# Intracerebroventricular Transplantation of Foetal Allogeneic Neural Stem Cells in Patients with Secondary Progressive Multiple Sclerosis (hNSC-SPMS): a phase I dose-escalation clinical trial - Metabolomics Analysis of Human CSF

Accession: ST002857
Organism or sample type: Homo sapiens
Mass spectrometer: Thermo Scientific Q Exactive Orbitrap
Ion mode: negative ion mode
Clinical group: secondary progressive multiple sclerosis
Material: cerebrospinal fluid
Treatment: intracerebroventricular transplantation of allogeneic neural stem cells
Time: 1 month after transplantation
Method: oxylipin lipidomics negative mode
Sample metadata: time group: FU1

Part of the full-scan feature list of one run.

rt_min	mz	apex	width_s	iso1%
1.90	209.0789	3.3e4	3	-
1.90	174.8632	2.6e4	39	-
1.90	323.8847	2.4e4	23	-
1.90	117.9275	3.1e5	149	-
1.90	187.0970	1.7e5	5	9
1.90	219.1249	4.1e4	62	-
1.90	154.0976	3.9e4	66	-
1.90	118.9651	2.4e4	53	-
1.91	263.1516	2.3e4	21	-
1.92	226.9662	2.2e4	21	-
1.92	177.1026	1.9e4	12	-
1.92	175.8609	2.6e4	26	-
1.93	139.0866	2.3e4	23	-
1.93	237.1357	2.1e4	5	-
1.94	243.0181	5.0e4	3	-
1.94	144.9225	4.9e4	111	-
1.94	225.0738	3.9e4	5	-
1.94	157.0861	1.7e5	8	-
1.94	257.9137	2.1e4	14	-
1.95	236.1404	4.6e4	65	-
1.95	261.9144	4.6e4	69	-
1.95	231.1249	3.8e4	67	-
1.95	183.9122	1.9e4	11	-
1.97	131.0352	6.3e4	2	-
1.97	191.9467	4.5e4	122	-
1.97	174.8865	2.3e4	54	-
1.97	235.9182	2.0e4	18	-
1.97	211.1085	2.0e4	11	-
1.98	231.9315	3.2e4	137	-
1.98	260.9163	2.2e4	30	-
1.98	396.8913	2.1e4	13	-
1.99	194.9238	3.4e4	94	-
1.99	216.9664	1.9e4	5	-
2.00	269.0967	3.2e4	3	-
2.02	155.1068	3.5e4	21	-
2.03	147.0289	2.2e4	14	-
2.04	255.0809	7.3e4	3	-
2.05	127.0753	2.2e4	48	-
2.05	288.0896	2.5e4	2	-
2.05	197.1178	2.1e4	83	-
2.06	273.0983	3.9e4	25	-
2.06	144.0445	3.0e4	109	-
2.07	343.1401	3.3e4	7	-
2.07	297.1345	3.8e4	12	-
2.07	236.9122	2.2e4	19	-
2.09	224.0928	2.5e4	21	-
2.09	243.0873	1.9e4	11	-
2.10	173.0813	7.7e4	95	-
2.12	249.9782	9.3e4	10	-
2.12	116.9199	4.0e4	17	-
2.12	261.1356	3.5e4	75	-
2.13	118.9256	8.3e4	13	-
2.13	154.9952	2.6e4	44	-
2.14	241.1083	4.3e4	44	-
2.14	285.1346	2.7e4	26	-
2.15	299.9347	1.1e5	6	-
2.15	301.9318	4.7e4	6	-
2.15	322.0000	2.4e4	5	-
2.15	335.8887	2.3e4	5	-
2.15	407.9843	4.9e4	4	-
2.15	312.9345	2.8e4	3	-
2.15	349.9173	2.7e4	4	-
2.15	329.1610	2.3e4	28	-
2.15	279.0308	2.3e4	5	-
2.15	315.1452	2.1e4	24	-
2.15	118.0578	2.0e4	17	-
2.15	167.0705	2.0e4	43	-
2.16	431.9615	1.7e5	4	21
2.16	281.0101	1.3e5	4	-
2.16	166.0434	1.0e5	40	-
2.16	307.9479	9.4e4	4	-
2.16	220.9755	9.1e4	4	-
2.16	382.0054	9.0e4	3	23
2.16	247.9633	8.4e4	4	-
2.16	451.9883	7.1e4	3	31
2.16	227.0924	5.7e4	19	-
2.16	227.0156	5.7e4	4	-
2.16	419.9776	5.2e4	3	-
2.16	223.9738	5.0e4	4	-
2.16	307.9320	5.0e4	3	-
2.16	355.0472	4.9e4	3	-
2.16	278.9944	4.1e4	4	-
2.16	304.9327	3.9e4	4	-
2.16	150.0118	3.2e4	11	-
2.16	265.9652	3.1e4	4	-
2.16	291.9031	3.1e4	4	-
2.16	155.0705	3.0e4	67	-
2.16	306.9309	2.5e4	3	-
2.16	421.9743	2.2e4	2	-
2.16	324.9252	2.1e4	2	-
2.17	264.9659	2.7e5	4	-
2.17	255.0107	2.3e5	4	-
2.17	211.0460	2.0e5	3	-
2.17	167.0369	1.5e5	74	-
2.17	310.9314	9.9e4	4	-
2.17	243.1238	7.5e4	12	-
2.17	253.0151	7.1e4	4	-
2.17	267.9641	6.5e4	4	-
2.17	254.9368	6.4e4	4	-
2.17	375.0535	5.2e4	3	-
2.17	308.9306	4.7e4	4	-
2.17	209.0667	4.0e4	75	-
2.17	499.9493	3.9e4	4	-
2.17	271.1190	3.7e4	31	-
2.17	326.9256	2.8e4	5	-
2.17	381.0265	2.6e4	4	-
2.17	305.9691	2.6e4	2	-
2.17	256.0096	2.5e4	2	-
2.17	283.1189	2.2e4	25	-
2.17	256.9334	2.1e4	3	-
2.17	212.0453	2.0e4	2	-
2.17	143.0703	8.8e4	150	-
2.17	281.9685	5.5e4	8	-
2.17	310.9633	5.3e4	6	-
2.18	121.0283	1.3e5	173	-
2.18	307.9843	9.8e4	6	-
2.18	355.9875	6.2e4	6	-
2.18	359.9461	4.6e4	6	-
2.18	289.9060	3.3e4	5	-
2.18	168.9885	2.6e4	21	-
2.18	190.9493	2.2e4	46	-
2.18	313.1295	2.0e4	15	-
2.19	541.2659	1.2e5	3	33
2.19	225.1129	3.2e4	25	-
2.19	307.9684	3.0e4	6	-
2.19	213.1129	4.7e4	33	-
2.21	153.0912	3.9e4	18	-
2.21	407.2079	2.8e4	3	-
2.21	422.0710	2.5e4	2	-
2.21	439.2552	2.0e4	3	-
2.21	348.0337	1.9e4	2	-
2.21	147.0290	1.9e4	6	-
2.21	299.1502	3.4e4	25	-
2.21	185.0997	2.8e4	2	-
2.21	268.1667	2.0e4	2	-
2.22	197.0817	2.5e4	41	-
2.22	141.0547	2.4e4	66	-
2.22	327.1451	2.0e4	16	-
2.23	171.0192	3.2e4	149	-
2.23	483.2811	2.0e4	4	-
2.23	138.0186	1.3e5	3	-
2.24	214.1446	4.2e4	4	-
2.24	267.1239	2.0e4	9	-
2.24	145.9662	2.0e4	48	-
2.24	200.8805	1.9e4	15	-
2.25	199.0971	7.0e4	29	-
2.25	169.0862	3.6e4	76	-
2.25	211.0973	3.0e4	32	-
2.25	447.0827	2.2e4	88	-
2.25	527.3074	2.0e4	2	-
2.25	189.9563	2.0e4	12	-
2.25	210.9499	1.9e4	48	-
2.25	539.2500	1.5e5	2	34
2.25	180.9726	1.1e5	72	-
2.25	311.0027	7.9e4	2	-
2.25	495.2238	7.8e4	2	29
2.25	296.9588	7.5e4	2	-
2.25	147.9203	7.0e4	118	-
2.25	340.9645	6.6e4	2	-
2.25	459.9991	4.4e4	2	-
2.25	323.9617	3.5e4	2	-
2.25	161.0123	3.4e4	85	-
2.25	335.9607	3.3e4	5	-
2.25	255.1241	3.1e4	24	-
2.25	273.1353	3.1e4	56	-
2.25	149.0598	2.3e4	27	-
2.26	535.9968	2.2e5	2	37
2.26	166.9928	1.9e5	3	-
2.26	277.0157	1.8e5	2	-
2.26	339.9558	1.7e5	2	12
2.26	329.9272	1.7e5	2	-
2.26	242.0376	1.7e5	2	15
2.26	226.0064	1.6e5	2	-
2.26	287.0445	1.4e5	2	-
2.26	227.0041	1.4e5	2	-
2.26	243.0356	1.4e5	2	-
2.26	343.9618	1.0e5	3	-
2.26	485.9777	9.1e4	2	-
2.26	279.0127	8.1e4	2	-
2.26	291.0159	7.9e4	2	-
2.26	135.0441	6.8e4	150	-
2.26	331.9242	6.7e4	3	-
2.26	309.0137	5.9e4	2	-
2.26	285.0033	5.1e4	2	-
2.26	331.0089	4.8e4	2	-
2.26	298.9539	4.3e4	2	-
2.26	311.9605	4.0e4	8	-
2.26	507.9593	3.9e4	2	-
2.26	283.0861	3.6e4	2	-
2.26	297.9564	3.3e4	2	-
2.26	333.9333	3.2e4	2	-
2.26	324.9917	2.8e4	2	-
2.26	331.0711	2.8e4	2	-
2.26	425.0351	2.8e4	1	-
2.26	365.9038	2.7e4	2	-
2.26	225.9153	2.6e4	36	-
2.26	151.0391	2.4e4	59	-
2.26	371.1712	2.3e4	11	-
2.26	374.0451	2.3e4	8	-
2.26	148.9487	2.1e4	77	-
2.26	234.9112	2.0e4	6	-
2.26	732.1776	2.0e4	76	-
2.26	348.9741	3.1e5	2	8
2.26	657.1583	1.1e5	100	-
2.26	250.9759	1.0e5	3	-
2.26	273.0206	5.4e4	3	-
2.26	257.1033	5.0e4	21	-
2.26	158.8922	4.6e4	147	-
2.26	218.9650	4.5e4	3	-
2.26	210.9828	3.4e4	3	-
2.26	187.9412	2.4e4	108	-
2.26	344.9610	2.4e4	2	-
2.26	647.1294	2.2e4	80	-
2.26	389.9384	2.0e4	2	-
2.27	183.2452	8.5e4	2	-
2.27	182.7288	8.1e4	3	-
2.27	242.9434	7.7e4	144	-
2.27	222.6800	7.2e4	3	-
2.27	223.3743	7.2e4	3	-
2.27	209.0790	5.6e4	13	-
2.27	286.9699	2.9e4	89	-
2.27	333.9633	2.6e4	53	-
2.27	301.1662	2.2e4	15	-
2.27	200.8584	2.1e4	71	-
2.27	104.9525	2.1e4	50	-
2.27	311.1501	2.0e4	12	-
2.27	683.1727	2.0e4	2	-
2.28	187.0969	2.3e5	14	10
2.28	195.0692	4.7e4	2	-
2.28	407.2078	3.8e4	2	-
2.28	145.9298	3.4e4	16	-
2.28	232.9884	3.3e4	64	-
2.28	148.9791	3.1e4	83	-
2.28	172.1052	2.7e4	22	-
2.28	178.9933	2.2e4	12	-
2.28	156.9585	2.2e4	60	-
2.28	263.0087	2.1e4	51	-
2.28	194.0487	2.0e4	82	-
2.28	168.1022	4.5e4	97	-
2.28	239.0900	3.9e4	15	-
2.28	125.0960	2.8e4	18	-
2.28	199.0219	2.6e4	51	-
2.28	378.9187	2.2e4	49	-
2.28	287.9417	2.1e4	23	-
2.28	493.0696	2.0e4	23	-
2.28	180.9118	1.9e4	4	-
2.29	235.9443	7.4e4	51	-
2.29	216.1238	3.4e4	144	-
2.29	511.1167	2.9e4	136	-
2.29	198.1130	1.9e4	2	-
2.29	327.1602	3.6e4	2	-
2.29	403.1762	3.3e4	2	-
2.29	744.1408	2.5e4	102	-
2.29	335.9165	2.3e4	60	-
2.30	267.9290	3.8e4	66	-
2.30	200.9487	2.0e4	59	-
2.31	171.9461	2.8e4	60	-
2.31	269.1397	2.3e4	31	-
2.31	142.9952	1.9e4	39	-
2.31	551.1482	4.3e4	85	-
2.31	207.1135	2.4e4	59	-
2.31	141.0911	2.2e4	28	-
2.32	171.1019	2.4e5	28	-
2.32	406.0209	7.7e4	3	-
2.32	506.0370	7.4e4	2	-
2.32	576.1160	7.1e4	2	-
2.32	329.0735	3.4e4	2	-
2.32	363.0238	3.3e4	3	-
2.32	432.0092	3.3e4	2	-
2.32	395.9920	2.8e4	3	-
2.32	377.0673	2.0e4	2	-
2.32	528.0191	2.0e4	2	-
2.33	297.0752	2.6e5	3	9
2.33	364.0216	9.5e4	2	-
2.33	150.9877	8.2e4	3	-
2.33	499.0901	8.1e4	91	-
2.33	361.0236	6.4e4	2	-
2.33	341.0648	4.9e4	3	-
2.33	594.1233	4.7e4	104	-
2.33	351.1305	4.5e4	3	-
2.33	323.0544	4.4e4	3	-
2.33	303.1454	3.9e4	4	-
2.33	385.9634	3.2e4	3	-
2.33	487.1830	3.1e4	2	-
2.33	243.0878	3.0e4	4	-
2.33	305.0885	2.9e4	5	-
2.33	302.0053	2.4e4	3	-
2.33	315.0837	2.2e4	3	-
2.33	351.0683	2.1e4	2	-
2.33	132.0444	1.9e4	66	-
2.33	387.9605	1.9e4	2	-
2.33	301.0059	1.4e5	4	-
2.33	145.0860	6.4e4	76	-
2.33	282.9949	3.2e4	3	-
2.33	166.0865	3.1e4	143	-
2.33	292.9954	2.2e4	3	-
2.33	234.9111	2.2e4	58	-
2.34	300.0256	8.4e4	4	-
2.34	301.0234	6.1e4	4	-
2.34	259.0828	5.7e4	5	-
2.34	353.0140	3.4e4	3	-
2.36	405.1921	1.2e5	2	26
2.36	164.8946	4.1e4	73	-
2.36	245.1395	3.8e4	16	-
2.36	329.1761	3.1e4	3	-
2.37	257.1396	5.7e4	20	-
2.37	283.1555	2.3e4	25	-
2.37	407.2079	1.0e5	2	-
2.39	193.0501	3.0e4	4	-
2.39	500.0904	3.0e4	86	-
2.40	411.1581	1.8e5	4	24
2.40	235.9260	6.3e4	70	-
2.40	428.0929	2.2e4	3	-
2.41	118.9256	7.1e4	9	-
2.41	136.8935	3.2e4	63	-
2.41	297.2438	2.9e4	134	-
2.41	127.0388	3.3e4	10	-
2.41	541.2657	2.2e4	2	-
2.42	223.3767	1.1e5	1	-
2.42	431.1236	2.7e4	90	-
2.42	143.0339	2.5e4	62	-
2.42	745.1393	2.5e4	68	-
2.42	355.0284	2.4e4	2	-
2.42	556.0560	2.1e4	2	-
2.42	323.8846	2.1e4	66	-
2.42	174.0012	2.0e4	19	-
2.42	218.9821	2.2e5	143	-
2.42	226.0065	2.0e5	3	-
2.42	242.0377	1.9e5	2	-
2.42	291.0161	1.8e5	3	-
2.42	227.0042	1.7e5	3	-
2.42	497.0932	1.6e5	90	-
2.42	243.0357	1.5e5	2	-
2.42	331.0090	1.0e5	3	-
2.42	357.0077	1.0e5	3	-
2.42	343.9620	1.0e5	3	-
2.42	277.0158	1.0e5	3	-
2.42	222.6797	1.0e5	1	-
2.42	385.9616	9.0e4	3	-
2.42	287.0446	8.9e4	3	-
2.42	375.9328	8.7e4	3	27
2.42	485.9777	7.2e4	2	33
2.42	365.9038	7.2e4	3	-
2.42	340.9638	6.6e4	3	-
2.42	309.0141	6.1e4	3	-
2.42	283.0862	5.0e4	2	-
2.42	367.9007	4.9e4	3	-
2.42	279.0128	4.9e4	3	-
2.42	658.1584	4.1e4	97	-
2.42	342.9644	3.8e4	2	-
2.42	459.9992	3.7e4	2	-
2.42	383.9825	3.7e4	3	-
2.42	331.0711	3.6e4	2	-
2.42	573.1093	3.2e4	86	-
2.42	333.9330	3.1e4	2	-
2.42	595.1216	3.1e4	133	-
2.42	344.9605	3.1e4	2	-
2.42	329.9274	2.9e4	3	-
2.42	507.9595	2.8e4	2	-
2.42	330.9354	2.5e4	2	-
2.42	269.0340	2.3e4	2	-
2.42	357.9668	2.3e4	1	-
2.42	269.1510	2.2e4	83	-
2.42	305.0097	2.1e4	1	-
2.42	339.9557	1.9e4	1	-
2.43	301.0234	9.4e4	3	-
2.43	447.0642	3.4e4	21	41
2.43	267.0724	3.0e4	90	-
2.43	403.1975	2.6e4	6	-
2.43	236.9121	2.4e4	71	-
2.43	411.9496	2.4e4	2	-
2.43	246.8863	1.9e4	7	-
2.44	300.0255	1.4e5	3	-
2.44	185.1176	1.1e5	82	-
2.44	572.1124	2.5e4	90	-
2.44	190.9494	2.3e4	56	-
2.44	292.9954	2.2e4	2	-
2.44	353.0138	3.5e4	2	-
2.44	367.0139	3.0e4	2	-
2.45	270.0788	1.8e5	2	17
2.45	227.1286	4.6e4	47	-
2.45	327.9742	3.0e4	4	-
2.46	289.1661	1.9e4	3	-
2.47	201.1127	1.4e5	11	-
2.47	165.9782	3.4e4	3	-
2.47	223.0945	2.7e4	7	-
2.47	223.1084	2.0e4	3	-
2.48	301.0059	1.3e5	3	-
2.48	152.0343	5.3e4	3	-
2.48	285.0896	4.5e4	2	-
2.48	302.0054	2.6e4	2	-
2.48	282.9950	2.4e4	8	-
2.48	322.0504	2.1e4	4	-
2.49	583.2566	3.5e4	2	-
2.50	227.0898	3.9e4	3	-
2.50	253.9551	3.8e4	64	-
2.50	375.0249	2.4e4	8	-
2.50	159.1018	1.2e5	6	-
2.50	228.1603	6.6e4	5	-
2.50	226.9971	3.3e4	66	-
